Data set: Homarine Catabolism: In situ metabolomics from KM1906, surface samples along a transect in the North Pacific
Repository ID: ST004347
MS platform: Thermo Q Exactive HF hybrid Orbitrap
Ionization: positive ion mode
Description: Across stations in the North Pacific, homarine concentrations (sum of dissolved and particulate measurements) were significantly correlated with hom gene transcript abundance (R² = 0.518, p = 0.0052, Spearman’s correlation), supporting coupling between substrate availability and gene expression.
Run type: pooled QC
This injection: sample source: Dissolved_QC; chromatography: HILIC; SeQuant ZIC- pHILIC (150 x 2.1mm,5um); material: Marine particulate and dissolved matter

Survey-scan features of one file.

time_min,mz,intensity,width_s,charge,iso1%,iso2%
8.21,145.979,2.4e4,26,-,-,-
8.22,178.108,3.6e4,34,-,-,-
8.22,218.212,2.1e4,13,-,-,-
8.22,132.965,1.9e4,7,-,-,-
8.22,116.127,1.8e4,15,-,-,-
8.24,128.107,2.7e4,110,-,-,-
8.24,197.154,2.2e4,35,-,-,-
8.24,202.964,2.2e4,37,-,-,-
8.24,299.258,2.0e4,25,-,-,-
8.24,127.076,1.9e4,38,-,-,-
8.24,113.046,1.8e4,11,-,-,-
8.25,101.108,4.5e4,127,-,-,-
8.25,165.139,3.0e4,20,-,-,-
8.25,108.081,2.4e4,33,-,-,-
8.25,190.957,2.3e4,22,-,-,-
8.25,198.128,2.2e4,23,-,-,-
8.25,275.176,2.2e4,14,-,-,-
8.25,144.102,2.1e4,18,-,-,-
8.25,101.080,2.0e4,12,-,-,-
8.27,84.081,2.9e4,82,-,-,-
8.27,108.045,2.3e4,30,-,-,-
8.27,126.092,2.0e4,31,-,-,-
8.29,143.082,6.8e4,23,-,-,-
8.29,121.966,5.4e4,66,-,-,-
8.29,215.080,3.9e4,13,-,-,-
8.29,164.092,3.1e4,56,-,-,-
8.29,225.073,2.4e4,28,-,-,-
8.29,552.871,2.2e4,6,-,-,-
8.29,107.967,2.2e4,19,-,-,-
8.30,111.056,8.1e4,33,-,-,-
8.30,354.337,4.4e4,7,-,-,-
8.30,106.075,3.0e4,13,-,-,-
8.30,332.150,2.4e4,7,-,-,-
8.30,139.112,2.1e4,18,-,-,-
8.32,294.207,3.2e4,120,-,-,-
8.32,153.077,2.4e4,34,-,-,-
8.32,154.086,2.4e4,21,-,-,-
8.32,140.986,2.3e4,62,-,-,-
8.32,138.092,2.2e4,13,-,-,-
8.32,101.060,2.2e4,54,-,-,-
8.32,278.203,1.9e4,36,-,-,-
8.32,117.139,1.8e4,9,-,-,-
8.33,222.113,6.8e4,20,-,-,-
8.33,60.058,6.7e4,52,-,-,-
8.33,120.066,5.0e4,17,-,-,-
8.33,185.092,3.7e4,22,-,-,-
8.33,174.039,2.8e4,20,-,-,-
8.33,294.952,2.7e4,61,-,-,-
8.33,330.264,2.3e4,57,-,-,-
8.33,268.061,2.2e4,15,-,-,-
8.33,228.144,2.1e4,16,-,-,-
8.33,115.076,2.1e4,19,-,-,-
8.33,216.107,2.0e4,15,-,-,-
8.33,154.123,2.0e4,9,-,-,-
8.33,125.082,1.9e4,12,-,-,-
8.33,240.919,1.8e4,13,-,-,-
8.35,156.052,5.5e4,22,-,-,-
8.35,218.937,4.8e4,47,-,-,-
8.35,136.040,2.6e4,28,-,-,-
8.35,332.186,2.0e4,5,-,-,-
8.35,252.145,1.9e4,8,-,-,-
8.36,258.118,6.1e4,19,-,-,-
8.36,138.028,4.5e4,20,-,-,-
8.36,168.946,2.9e4,34,-,-,-
8.36,324.217,2.6e4,81,-,-,-
8.36,113.033,2.2e4,26,-,-,-
8.36,111.067,1.9e4,10,-,-,-
8.38,397.916,2.2e4,35,-,-,-
8.40,356.881,3.1e4,43,-,-,-
8.40,196.081,3.0e4,73,-,-,-
8.40,142.086,1.9e4,8,-,-,-
8.41,276.128,3.8e4,11,-,-,-
8.41,79.125,3.8e4,18,-,-,-
8.43,178.040,4.9e4,17,-,-,-
8.43,331.083,3.1e4,14,-,-,-
8.43,222.950,2.9e4,34,-,-,-
8.43,536.166,2.4e4,30,-,-,-
8.44,193.010,5.9e4,20,-,-,-
8.44,218.063,4.3e4,21,-,-,-
8.44,144.928,3.8e4,47,-,-,-
8.44,153.128,2.2e4,31,-,-,-
8.44,87.064,2.2e4,56,-,-,-
8.44,182.191,2.1e4,17,-,-,-
8.44,327.078,1.9e4,10,-,-,-
8.44,239.149,1.8e4,19,-,-,-
8.46,183.965,6.6e4,20,-,-,-
8.46,183.102,2.8e4,91,-,-,-
8.46,131.163,2.6e4,48,-,-,-
8.46,199.018,2.6e4,11,-,-,-
8.46,188.958,1.9e4,14,-,-,-
8.46,213.107,1.8e4,21,-,-,-
8.47,146.118,4.3e4,22,-,-,-
8.47,162.009,2.6e4,49,-,-,-
8.47,212.033,2.3e4,42,-,-,-
8.47,123.081,2.3e4,22,-,-,-
8.47,138.092,2.1e4,23,-,-,-
8.47,266.101,2.0e4,9,-,-,-
8.47,422.870,1.8e4,7,-,-,-
8.49,148.097,9.3e4,31,-,-,-
8.49,127.050,9.1e4,19,-,-,-
8.49,194.103,2.8e4,25,-,-,-
8.49,213.094,2.3e4,58,-,-,-
8.49,98.091,2.3e4,19,-,-,-
8.49,164.067,1.8e4,12,-,-,-
8.50,278.903,7.8e4,42,-,-,-
8.50,237.153,3.6e4,19,-,-,-
8.50,234.918,3.5e4,33,-,-,-
8.50,304.248,2.4e4,45,-,-,-
8.50,299.258,2.3e4,8,-,-,-
8.50,82.053,2.3e4,64,-,-,-
8.50,81.071,2.1e4,37,-,-,-
8.50,140.082,1.9e4,9,-,-,-
8.52,107.050,4.2e4,35,-,-,-
8.52,300.885,2.9e4,37,-,-,-
8.52,242.223,2.7e4,26,-,-,-
8.52,216.067,2.3e4,13,-,-,-
8.52,198.113,2.0e4,26,-,-,-
8.55,161.092,3.7e4,22,-,-,-
8.55,157.097,3.1e4,45,-,-,-
8.55,243.207,2.6e4,92,-,-,-
8.55,285.145,2.5e4,20,-,-,-
8.55,552.872,2.2e4,7,-,-,-
8.55,149.117,1.8e4,8,-,-,-
8.57,180.102,5.3e4,22,-,-,-
8.57,395.920,2.3e4,11,-,-,-
8.57,310.311,2.0e4,11,-,-,-
8.58,246.134,2.8e4,9,-,-,-
8.58,354.337,2.7e4,12,-,-,-
8.58,193.159,2.4e4,27,-,-,-
8.60,356.280,2.2e4,17,-,-,-
8.60,121.102,1.9e4,13,-,-,-
8.61,212.074,4.7e4,6,-,-,-
8.63,217.118,2.7e4,28,-,-,-
8.63,173.092,2.5e4,24,-,-,-
8.63,210.076,1.9e4,10,-,-,-
8.64,191.111,7.0e4,153,-,-,-
8.64,165.058,6.1e4,18,-,-,-
8.64,118.050,2.4e4,17,-,-,-
8.64,174.076,2.1e4,4,-,-,-
8.64,327.078,1.8e4,31,-,-,-
8.66,289.176,2.2e4,55,-,-,-
8.66,198.862,2.1e4,21,-,-,-
8.67,129.066,2.8e4,39,-,-,-
8.69,140.034,9.6e4,4,-,-,-
8.69,112.087,7.7e4,4,-,-,-
8.69,98.985,7.4e4,34,-,-,-
8.69,100.040,7.3e4,22,-,-,-
8.69,89.035,6.4e4,4,-,-,-
8.69,288.290,6.2e4,4,-,-,-
8.69,158.986,6.0e4,7,-,-,-
8.69,199.127,5.4e4,8,-,-,-
8.69,475.298,5.1e4,7,-,-,-
8.69,117.114,4.4e4,8,-,-,-
8.69,299.258,4.3e4,7,-,-,-
8.69,166.086,3.8e4,17,-,-,-
8.69,453.369,3.7e4,98,-,-,-
8.69,438.379,3.6e4,41,-,-,-
8.69,316.285,3.5e4,11,-,-,-
8.69,399.251,3.5e4,60,-,-,-
8.69,493.328,3.4e4,11,-,-,-
8.69,214.180,3.2e4,159,-,-,-
8.69,270.148,3.1e4,34,-,-,-
8.69,244.264,3.1e4,20,-,-,-
8.69,117.139,3.1e4,17,-,-,-
8.69,312.230,3.0e4,24,-,-,-
8.69,173.129,3.0e4,86,-,-,-
8.69,128.071,2.9e4,56,-,-,-
8.69,355.369,2.9e4,65,-,-,-
8.69,246.243,2.9e4,15,-,-,-
8.69,334.311,2.8e4,15,-,-,-
8.69,216.160,2.8e4,72,-,-,-
8.69,63.064,2.8e4,35,-,-,-
8.69,115.087,2.7e4,9,-,-,-
8.69,227.527,2.7e4,46,-,-,-
8.69,193.134,2.7e4,24,-,-,-
8.69,415.212,2.6e4,6,-,-,-
8.69,271.227,2.5e4,7,-,-,-
8.69,171.102,2.5e4,21,-,-,-
8.69,113.071,2.5e4,8,-,-,-
8.69,140.011,2.5e4,7,-,-,-
8.69,262.144,2.5e4,19,-,-,-
8.69,420.332,2.5e4,5,-,-,-
8.69,123.081,2.4e4,30,-,-,-
8.69,144.102,2.4e4,24,-,-,-
8.69,240.232,2.4e4,10,-,-,-
8.69,133.134,2.3e4,10,-,-,-
8.69,153.077,2.3e4,7,-,-,-
8.69,344.299,2.1e4,18,-,-,-
8.69,344.316,2.0e4,12,-,-,-
8.69,154.123,2.0e4,8,-,-,-
8.69,275.176,1.9e4,16,-,-,-
8.71,663.455,2.0e4,18,-,-,-
8.72,172.072,1.8e4,11,-,-,-
8.75,168.066,3.5e4,21,-,-,-
8.77,244.118,5.2e4,90,-,-,-
8.77,164.071,3.4e4,20,-,-,-
8.77,96.922,2.6e4,27,-,-,-
8.77,211.095,2.3e4,7,-,-,-
8.77,148.040,2.2e4,64,-,-,-
8.77,262.165,2.1e4,27,-,-,-
8.77,115.051,1.9e4,9,-,-,-
8.79,257.153,5.8e4,19,-,-,-
8.79,226.108,4.9e4,51,-,-,-
8.79,147.077,3.7e4,26,-,-,-
8.79,718.023,2.8e4,7,-,-,-
8.79,715.065,2.6e4,7,-,-,-
8.79,711.071,2.3e4,6,-,-,-
8.79,256.118,2.1e4,12,-,-,-
8.80,138.907,3.5e4,28,-,-,-
8.80,713.068,3.4e4,6,-,-,-
8.80,245.194,3.3e4,92,-,-,-
8.80,106.053,2.1e4,17,-,-,-
8.80,115.076,2.0e4,17,-,-,-
8.80,720.021,1.8e4,7,-,-,-
8.82,520.356,8.0e4,23,1,34,-
8.82,200.071,3.7e4,14,-,-,-
8.82,229.082,3.5e4,14,-,-,-
8.82,206.140,2.8e4,254,-,-,-
8.82,318.939,1.9e4,10,-,-,-
8.83,458.847,3.4e4,33,-,-,-
8.83,148.035,3.2e4,29,-,-,-
8.83,234.134,2.6e4,21,-,-,-
8.83,376.898,2.4e4,21,-,-,-
8.83,113.071,2.1e4,11,-,-,-
8.83,135.117,1.9e4,13,-,-,-
8.83,148.112,1.9e4,11,-,-,-
8.85,96.056,5.0e4,6,-,-,-
8.85,85.052,3.4e4,16,-,-,-
8.85,120.056,3.2e4,14,-,-,-
8.85,130.050,2.7e4,27,-,-,-
8.85,184.061,2.6e4,33,-,-,-
8.85,111.067,2.4e4,11,-,-,-
8.87,349.995,3.0e4,28,-,-,-
8.87,276.145,2.1e4,16,-,-,-
8.87,101.060,2.1e4,19,-,-,-
8.87,170.154,2.0e4,29,-,-,-
8.88,130.123,2.4e4,91,-,-,-
8.88,232.061,2.4e4,18,-,-,-
8.88,139.112,2.2e4,29,-,-,-
8.90,140.904,2.9e4,22,-,-,-
8.90,256.166,2.5e4,63,-,-,-
8.90,332.186,2.4e4,70,-,-,-
8.90,294.033,2.4e4,32,-,-,-
8.90,196.865,2.1e4,20,-,-,-
8.90,516.805,2.0e4,16,-,-,-
8.90,334.311,1.9e4,6,-,-,-
8.90,72.045,1.8e4,9,-,-,-
8.91,292.036,6.9e4,32,-,-,-
8.91,194.045,2.7e4,13,-,-,-
8.91,199.127,2.5e4,36,-,-,-
8.91,141.091,2.1e4,75,-,-,-
8.91,288.254,1.9e4,25,-,-,-
8.91,73.085,1.9e4,15,-,-,-
8.93,213.060,1.0e5,19,-,-,-
8.93,244.061,3.6e4,25,-,-,-
8.93,115.087,2.1e4,19,-,-,-
8.93,330.264,2.0e4,28,-,-,-
8.95,154.086,2.6e4,33,-,-,-
8.95,107.061,2.2e4,10,-,-,-
8.95,351.992,2.2e4,27,-,-,-
8.95,122.060,2.2e4,42,-,-,-
8.96,366.373,2.8e4,144,-,-,-
8.98,380.869,2.4e4,22,-,-,-
8.98,139.076,2.4e4,78,-,-,-
8.98,108.081,2.3e4,72,-,-,-
8.98,202.144,2.3e4,32,-,-,-
8.99,182.081,3.5e4,14,-,-,-
8.99,464.374,2.1e4,9,-,-,-
8.99,156.150,2.1e4,8,-,-,-
8.99,162.076,2.1e4,25,-,-,-
8.99,663.455,2.1e4,14,-,-,-
8.99,438.379,2.0e4,33,-,-,-
8.99,198.128,1.9e4,23,-,-,-
8.99,127.076,1.8e4,15,-,-,-
9.01,140.959,6.1e4,27,-,-,-
9.01,178.108,4.5e4,17,-,-,-
9.01,382.130,3.2e4,80,-,-,-
9.01,174.994,2.6e4,51,-,-,-
9.01,105.070,2.6e4,15,-,-,-
9.01,203.103,2.0e4,21,-,-,-
9.01,275.175,1.9e4,13,-,-,-
9.02,142.086,2.0e4,36,-,-,-
9.04,136.076,2.1e4,66,-,-,-
9.04,189.015,2.1e4,8,-,-,-
9.04,276.895,2.0e4,11,-,-,-
9.06,129.102,4.6e4,165,-,-,-
9.06,146.000,3.8e4,16,-,-,-
9.06,151.012,2.2e4,57,-,-,-
9.06,153.077,2.0e4,70,-,-,-
9.06,136.112,1.9e4,19,-,-,-
9.07,149.014,4.0e4,57,-,-,-
9.07,156.102,2.5e4,20,-,-,-
9.07,139.112,2.1e4,34,-,-,-
9.07,552.871,2.0e4,10,-,-,-
9.07,193.134,1.9e4,14,-,-,-
9.07,201.092,1.9e4,6,-,-,-
9.07,390.964,1.8e4,15,-,-,-
9.09,167.079,2.7e4,7,-,-,-
9.10,89.072,4.5e4,23,-,-,-
9.10,120.096,4.1e4,17,-,-,-
9.10,124.112,3.4e4,22,-,-,-
9.10,75.097,3.4e4,20,-,-,-
9.10,158.118,2.5e4,68,-,-,-
9.10,133.061,2.4e4,34,-,-,-
9.10,354.099,2.0e4,11,-,-,-
9.10,72.045,1.9e4,51,-,-,-
9.10,262.144,1.8e4,32,-,-,-
9.12,96.033,2.5e4,63,-,-,-
9.12,105.069,1.9e4,25,-,-,-
9.12,222.113,1.9e4,16,-,-,-
9.14,344.316,1.9e4,10,-,-,-
9.15,68.050,2.1e4,12,-,-,-
9.15,222.950,2.1e4,22,-,-,-
9.15,232.061,2.0e4,16,-,-,-
9.17,195.121,8.6e4,21,-,-,-
9.17,247.129,2.2e4,25,-,-,-
9.17,299.258,1.9e4,9,-,-,-
9.18,373.096,3.4e4,22,-,-,-
9.18,216.979,2.6e4,6,-,-,-
9.18,182.191,2.4e4,57,-,-,-
9.18,73.085,2.4e4,24,-,-,-
9.18,218.212,1.9e4,18,-,-,-
9.18,244.264,1.9e4,7,-,-,-
9.18,84.081,1.8e4,24,-,-,-
9.20,266.101,2.4e4,97,-,-,-
9.20,216.196,2.1e4,14,-,-,-
9.20,268.155,1.8e4,14,-,-,-
9.21,396.395,4.8e4,12,-,-,-
9.21,89.072,4.4e4,11,-,-,-
9.21,144.102,2.9e4,22,-,-,-
9.21,216.095,2.9e4,30,-,-,-
9.21,260.151,2.5e4,38,-,-,-
9.21,143.107,2.3e4,17,-,-,-
9.21,133.134,2.1e4,30,-,-,-
9.21,155.118,2.1e4,61,-,-,-
9.21,420.332,1.9e4,17,-,-,-
9.21,216.067,1.8e4,32,-,-,-
9.23,134.081,1.0e5,18,-,-,-
9.23,101.060,2.9e4,66,-,-,-
9.23,132.965,2.0e4,11,-,-,-
9.23,354.099,1.8e4,7,-,-,-
9.24,202.108,2.2e4,22,-,-,-
9.24,170.154,1.9e4,11,-,-,-
9.26,213.094,2.2e4,10,-,-,-
9.26,251.223,2.1e4,26,-,-,-
9.26,261.243,1.8e4,18,-,-,-
9.26,115.087,1.8e4,7,-,-,-
9.26,131.163,1.8e4,7,-,-,-
9.28,237.911,2.3e4,33,-,-,-
9.28,245.186,2.0e4,11,-,-,-
9.28,288.156,2.0e4,9,-,-,-
9.28,464.374,1.9e4,11,-,-,-
9.28,148.112,1.8e4,14,-,-,-
9.28,107.050,1.8e4,10,-,-,-
9.29,233.915,9.5e4,219,-,-,-
9.29,213.036,5.2e4,16,-,-,-
9.29,218.103,2.1e4,40,-,-,-
9.29,243.207,2.1e4,22,-,-,-
9.31,188.958,2.4e4,238,-,-,-
9.31,217.118,2.3e4,19,-,-,-
9.31,78.046,1.8e4,6,-,-,-
9.31,92.071,1.8e4,29,-,-,-
9.32,115.051,2.8e4,29,-,-,-
9.32,188.036,2.3e4,11,-,-,-
9.32,416.216,2.1e4,16,-,-,-
9.32,193.159,1.9e4,17,-,-,-
9.32,173.081,1.8e4,19,-,-,-
9.34,211.094,3.7e4,25,-,-,-
9.34,87.064,2.4e4,50,-,-,-
9.34,120.102,2.2e4,30,-,-,-
9.35,166.054,5.1e4,16,-,-,-
9.35,161.067,2.2e4,17,-,-,-
9.35,175.080,1.9e4,8,-,-,-
9.37,171.068,6.0e4,17,-,-,-
9.37,102.055,2.7e4,21,-,-,-
9.37,330.264,2.3e4,15,-,-,-
9.37,120.056,1.9e4,26,-,-,-
9.38,184.035,2.6e4,13,-,-,-
9.38,207.028,2.0e4,12,-,-,-
9.38,128.071,1.9e4,14,-,-,-
9.40,132.066,1.9e4,41,-,-,-
9.40,275.176,1.8e4,19,-,-,-
9.41,234.134,2.0e4,54,-,-,-
9.41,260.151,2.0e4,21,-,-,-
9.41,210.930,1.9e4,18,-,-,-
9.41,313.176,1.8e4,14,-,-,-
9.43,356.280,2.3e4,49,-,-,-
9.43,167.045,2.1e4,19,-,-,-
9.43,392.960,1.9e4,6,-,-,-
9.45,235.913,8.9e4,107,-,-,-
9.45,211.170,2.9e4,71,-,-,-
9.45,159.149,1.9e4,41,-,-,-
9.45,246.243,1.9e4,61,-,-,-
9.45,131.163,1.9e4,27,-,-,-
9.45,256.059,1.8e4,7,-,-,-
9.46,145.986,9.6e4,607,-,-,-
9.46,216.096,3.0e4,11,-,-,-
9.46,106.053,2.2e4,41,-,-,-
9.46,82.053,2.0e4,24,-,-,-
9.48,143.082,7.4e4,26,-,-,-
